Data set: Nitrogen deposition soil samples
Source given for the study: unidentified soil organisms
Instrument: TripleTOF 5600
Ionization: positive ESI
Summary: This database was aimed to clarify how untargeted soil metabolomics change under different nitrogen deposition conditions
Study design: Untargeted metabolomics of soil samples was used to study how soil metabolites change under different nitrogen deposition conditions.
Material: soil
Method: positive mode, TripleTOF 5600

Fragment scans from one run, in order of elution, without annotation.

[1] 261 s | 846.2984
147.0440 15
177.0522 13
221.0821 15
251.0879 4
251.1023 4
319.0801 13
367.1162 12
393.1194 10
397.0965 3
397.1269 15
539.1588 62
569.1636 56
591.1846 5
665.2310 6
811.2574 100
829.2729 9

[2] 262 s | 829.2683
145.0292 10
147.0425 28
177.0555 40
221.0807 17
251.0932 23
251.1106 10
319.0793 41
367.1292 4
393.1090 12
393.1255 8
397.1188 31
397.1400 27
427.1373 17
539.1526 95
539.1717 24
569.1588 100
591.1743 10
599.1564 15
811.2263 18
811.2515 84
811.2911 6

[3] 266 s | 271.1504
81.0723 10
84.9637 4
105.0733 7
133.0986 8
147.0647 3
179.0754 3
183.0667 9
211.0883 19
225.0772 13
271.1514 100

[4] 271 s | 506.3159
107.0896 37
207.1228 19
219.0982 55
221.1183 15
229.1219 41
233.0855 21
261.1271 22
283.0296 23
305.1316 18
305.1555 18
323.1614 100
337.1650 25
381.1450 59
453.2221 43
453.2672 22
470.2955 37
471.1872 37
471.2358 26
471.2731 44
488.1853 30
489.2313 37
489.2807 78

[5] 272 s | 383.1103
74.0989 1
121.0637 7
121.1025 7
123.0431 6
137.0545 6
311.1013 18
323.0602 3
337.1117 9
365.1052 13
365.1397 10
365.1964 3
383.1153 100

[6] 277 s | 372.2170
73.0280 3
73.0492 33
74.0563 3
86.0975 14
251.9663 35
266.9922 15
268.0003 86
282.0578 6
356.0745 100

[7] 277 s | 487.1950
131.0493 4
137.0571 4
161.0572 19
175.0226 9
215.0996 10
217.0866 5
219.1055 19
221.1196 32
235.0971 5
393.1427 7
411.1438 100
487.1970 60

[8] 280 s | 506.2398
149.0568 15
195.0370 32
219.1045 42
221.1165 100
279.0828 14
291.0584 14
349.2106 32
397.1297 17
399.1371 46
425.2564 26
435.2091 18
435.2588 42
453.1850 47
453.2697 32
471.1875 37
471.2121 60
471.2515 18
471.2710 46
489.2018 89
489.2258 42
489.2817 42
506.2348 43

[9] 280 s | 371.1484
67.0546 8
69.0762 8
73.0477 64
109.0952 6
123.0431 92
137.0605 6
147.0459 19
187.0706 7
237.1151 23
248.9898 16
250.9688 53
265.0189 17
267.0012 100
267.0228 7
281.0475 19
299.0987 16
339.0420 7
353.1319 16
353.1441 18
355.0692 76
355.0881 13
371.1460 54

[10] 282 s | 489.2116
149.0640 11
161.0663 11
163.0370 11
181.0533 12
203.1016 30
221.1163 100
313.1007 12
337.1148 12
341.0934 15
355.2197 13
357.1310 13
381.1345 9
399.1373 40
399.1551 13
413.1510 75
425.2233 14
453.1896 7
453.2085 14
453.2738 14
471.1725 24
471.2052 95
489.2185 85

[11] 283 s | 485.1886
86.0949 6
121.0626 12
163.0766 8
175.0423 10
191.0328 6
199.1156 9
203.1077 13
205.0892 16
221.1133 5
221.1280 12
259.0591 5
261.0750 5
289.0727 8
295.1208 11
299.1157 18
449.1570 27
449.2237 22
449.2851 7
467.1548 20
467.1927 7
467.2843 34
485.1829 100

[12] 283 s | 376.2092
46.0669 12
55.0558 13
295.2177 62
312.0643 48
315.0795 80
318.0637 96
343.0926 100
346.0700 84
361.0851 68

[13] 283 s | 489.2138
121.0630 4
123.0815 6
163.0382 10
193.1042 5
203.1078 15
215.0685 7
217.0803 8
219.1017 14
221.1160 49
233.0830 4
245.0884 6
271.1212 6
381.1428 12
385.1974 8
399.1392 20
399.1665 8
412.1475 10
453.1860 18
471.1931 18
471.2189 24
472.2202 8
489.2182 100

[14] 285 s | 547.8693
72.0872 7
86.0971 100
129.1041 27
149.0196 19
185.1332 38
213.1556 35
324.2319 43
329.2282 14
547.8647 37

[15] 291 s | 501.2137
107.0882 47
163.0757 19
173.0670 20
191.0698 63
203.1146 65
217.0491 45
233.0840 23
235.1089 23
245.0824 95
367.1375 87
409.1205 92
465.2661 98
483.2038 100
483.2845 33
483.3164 100

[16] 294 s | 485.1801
147.0435 12
161.0582 23
175.0437 7
191.0688 4
203.1005 6
207.0665 6
207.1087 8
219.1023 13
233.0784 52
235.0952 13
261.0785 10
353.1091 8
409.1115 14
409.1273 100
449.1671 22
467.1614 35
485.1758 6

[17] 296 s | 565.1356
121.0288 100
197.0957 4
285.0723 10
295.0841 10
309.1294 8
361.1279 17
371.1088 6
371.1251 6
389.1301 39
416.1252 6
417.1213 100
445.1236 12
461.0681 3
509.1386 10
537.1199 5
537.1442 44
565.1343 35

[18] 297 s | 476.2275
81.0691 3
137.0617 28
162.0636 13
179.0674 46
215.0694 30
215.0800 15
249.0871 5
307.0932 66
307.1082 48
309.1111 12
321.1063 24
330.1583 25
339.1218 59
357.1356 35
441.1919 100
459.2644 36
459.3052 7

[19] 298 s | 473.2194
81.0672 10
133.0628 3
175.0394 34
177.0879 8
187.1125 8
195.0409 20
219.1058 17
341.0930 100
409.2350 6
419.1520 6
437.2458 18
437.2739 12
455.1996 67

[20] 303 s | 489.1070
95.0824 7
121.0994 5
219.0963 5
262.2376 4
295.0889 15
328.0287 4
344.1071 4
361.1287 14
361.1431 7
389.1339 45
399.1092 5
399.1217 10
399.1426 43
415.1117 22
416.1122 7
417.1005 5
417.1251 100
443.1189 18
443.1385 16
471.1876 10
471.2704 5
489.1096 45

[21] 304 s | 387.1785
77.0388 5
107.0486 8
109.0615 8
122.0308 6
137.0591 100
159.0835 10
163.0721 10
165.0515 28
177.0944 4
191.0639 11
206.0774 19
207.0863 8
219.0948 18
219.1038 28
237.1123 97
251.1297 9
315.1223 48
369.1606 21

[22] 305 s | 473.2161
149.0595 8
151.0768 15
163.0400 22
181.0990 8
195.0424 12
203.1035 25
205.0820 15
205.1133 11
217.0805 8
219.1045 20
221.1164 100
223.0889 13
247.0921 8
371.1108 9
381.1272 34
381.1390 9
395.1450 12
399.1450 82
413.1605 16
437.1931 10
455.1690 10
455.1985 72

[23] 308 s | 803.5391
215.1344 6
314.1992 7
344.1917 10
457.2865 6
461.2624 6
475.2955 7
526.3526 13
542.3317 5
546.3561 15
556.3469 7
560.3245 6
574.3594 29
574.3893 5
655.4067 10
673.4340 23
687.4305 6
768.4664 4
768.4916 5
786.4906 7
786.5184 28
787.4752 5
803.5336 100

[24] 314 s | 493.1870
91.0587 3
109.0645 1
119.0842 5
266.1703 4
475.3417 5
493.1829 100

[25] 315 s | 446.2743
46.0688 93
73.0473 16
86.0971 76
93.0720 35
131.0881 84
133.0644 21
135.0817 43
137.0927 21
147.0635 100
240.1974 85
255.1623 29
281.1497 31
318.1693 33
429.1129 76

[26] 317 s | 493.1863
149.0583 1
337.2155 2
440.2747 2
493.1830 100

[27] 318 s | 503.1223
203.1084 6
219.1047 10
262.1906 7
264.1897 22
285.1042 7
359.1284 21
360.1302 24
371.1242 8
372.1357 11
387.1311 11
388.1233 57
403.1442 44
415.1113 9
431.1343 100
449.2870 6
468.1949 9
485.2203 9
485.2436 3
485.2654 16

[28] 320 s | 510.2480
93.0699 3
107.0496 63
119.0511 4
119.0839 11
123.1191 15
133.0644 12
145.0636 86
153.0256 8
159.0755 9
163.0755 48
177.0916 9
181.0892 18
193.0901 19
229.1245 5
237.1012 42
277.1233 45
327.0867 18
425.1524 21
475.2465 15
510.2420 100

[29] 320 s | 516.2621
46.0688 5
121.0948 9
149.1023 20
203.1055 11
221.1142 60
436.1756 17
453.1924 26
453.3006 26
471.1819 30
471.2078 100
481.1474 62
481.2868 26
498.3509 9
516.2625 46

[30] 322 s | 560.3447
72.0811 3
235.1477 35
263.1384 6
298.2174 13
317.1886 48
362.2001 15
433.2711 32
461.2780 45
532.3636 9
560.3457 100
